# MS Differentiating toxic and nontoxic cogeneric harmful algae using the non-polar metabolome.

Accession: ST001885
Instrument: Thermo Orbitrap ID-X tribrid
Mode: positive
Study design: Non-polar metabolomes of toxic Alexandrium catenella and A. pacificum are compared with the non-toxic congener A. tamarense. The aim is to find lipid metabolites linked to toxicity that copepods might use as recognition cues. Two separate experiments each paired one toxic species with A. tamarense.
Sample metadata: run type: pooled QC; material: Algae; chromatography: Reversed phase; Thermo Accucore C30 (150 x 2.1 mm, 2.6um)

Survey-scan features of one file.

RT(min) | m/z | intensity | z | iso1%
6.73 | 680.703 | 3.1e6 | 1 | 31
6.73 | 694.719 | 2.8e6 | 1 | 58
6.73 | 948.729 | 2.2e6 | - | -
6.73 | 1289.864 | 1.3e6 | 1 | 77
6.73 | 1825.453 | 1.3e6 | 1 | 73
6.73 | 856.645 | 1.0e6 | 1 | 64
6.73 | 1800.292 | 9.7e5 | - | -
6.73 | 1002.698 | 8.3e5 | 1 | 55
6.73 | 1027.779 | 6.6e5 | - | -
6.73 | 1024.760 | 6.2e5 | - | -
6.74 | 1761.403 | 1.4e6 | 1 | 127
6.74 | 1787.418 | 1.2e6 | 1 | 104
6.74 | 664.588 | 7.1e5 | - | -
6.74 | 1048.822 | 7.0e5 | - | -
6.74 | 1047.818 | 6.2e5 | - | -
6.74 | 1022.753 | 6.1e5 | - | -
6.74 | 1145.348 | 5.9e5 | 1 | 94
6.75 | 593.598 | 4.1e6 | 1 | 42
6.75 | 950.802 | 3.7e6 | 1 | 61
6.75 | 812.698 | 3.2e6 | 1 | 54
6.75 | 1118.787 | 2.7e6 | 1 | 77
6.75 | 1122.784 | 7.6e5 | - | -
6.75 | 802.656 | 7.3e5 | 1 | 55
6.75 | 1098.854 | 6.0e5 | - | -
6.75 | 1018.807 | 5.8e5 | - | -
6.75 | 1150.885 | 5.7e5 | 1 | 99
6.76 | 976.818 | 3.2e6 | 1 | 66
6.76 | 904.703 | 3.1e6 | - | -
6.76 | 911.694 | 2.3e6 | - | -
6.76 | 1777.356 | 1.4e6 | 1 | 65
6.76 | 872.698 | 1.4e6 | 1 | 66
6.76 | 1004.792 | 6.4e5 | 1 | 93
6.76 | 1020.738 | 6.2e5 | - | -
6.76 | 898.683 | 5.7e5 | - | -
6.77 | 966.754 | 4.5e6 | 1 | 79
6.77 | 887.616 | 3.4e6 | 1 | 61
6.77 | 880.703 | 2.8e6 | 1 | 62
6.77 | 910.693 | 2.5e6 | - | -
6.77 | 1382.929 | 1.8e6 | 1 | 76
6.77 | 924.729 | 1.4e6 | 1 | 67
